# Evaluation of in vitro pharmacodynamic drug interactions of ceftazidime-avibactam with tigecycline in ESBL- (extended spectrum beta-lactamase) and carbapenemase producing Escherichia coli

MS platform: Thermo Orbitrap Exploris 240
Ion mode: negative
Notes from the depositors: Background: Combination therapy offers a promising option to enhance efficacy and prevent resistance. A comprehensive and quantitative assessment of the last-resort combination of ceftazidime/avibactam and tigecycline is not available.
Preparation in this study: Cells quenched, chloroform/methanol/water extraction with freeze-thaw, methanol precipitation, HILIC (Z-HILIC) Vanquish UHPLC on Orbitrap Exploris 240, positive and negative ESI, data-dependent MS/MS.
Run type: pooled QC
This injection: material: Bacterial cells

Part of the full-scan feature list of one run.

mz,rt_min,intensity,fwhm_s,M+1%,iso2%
179.038,9.56,1.3e5,11,-,-
141.041,9.56,1.2e5,9,-,-
73.030,9.59,3.3e5,7,-,-
140.995,9.59,1.3e5,9,-,-
61.018,9.60,2.0e6,22,-,-
106.041,9.60,1.6e5,5,-,-
221.801,9.61,2.1e6,19,-,-
136.863,9.61,7.9e5,12,-,-
227.794,9.61,3.1e5,101,-,-
184.919,9.62,1.7e5,52,-,-
225.796,9.66,1.4e6,101,-,-
180.924,9.66,1.2e6,12,4,46
156.991,9.68,6.9e5,7,6,-
73.030,9.70,3.4e5,6,-,-
106.041,9.70,1.8e5,2,-,-
217.003,9.71,4.3e5,144,-,-
77.029,9.71,2.3e5,2,-,-
648.339,9.71,1.1e5,26,-,-
123.902,9.72,1.3e6,11,-,-
61.018,9.76,1.9e6,2,-,-
83.025,9.76,4.8e5,44,-,-
60.018,9.76,1.1e5,8,-,-
162.006,9.77,1.9e5,6,-,-
106.041,9.77,1.7e5,3,-,-
250.982,9.77,1.0e5,91,-,-
159.032,9.79,3.2e5,7,-,-
172.958,9.79,2.8e5,57,-,-
74.025,9.79,2.5e5,7,-,-
320.048,9.79,1.4e5,12,-,-
179.038,9.79,1.2e5,6,-,-
388.075,9.79,1.1e5,13,-,-
77.029,9.80,1.5e6,6,-,-
119.947,9.80,2.3e5,39,-,-
61.018,9.81,2.0e6,4,-,-
156.991,9.82,6.8e5,8,-,-
89.025,9.83,5.3e5,14,-,-
180.924,9.84,1.2e6,13,-,-
73.030,9.84,3.5e5,7,-,-
221.801,9.88,2.1e6,12,-,-
123.902,9.88,1.2e6,13,-,-
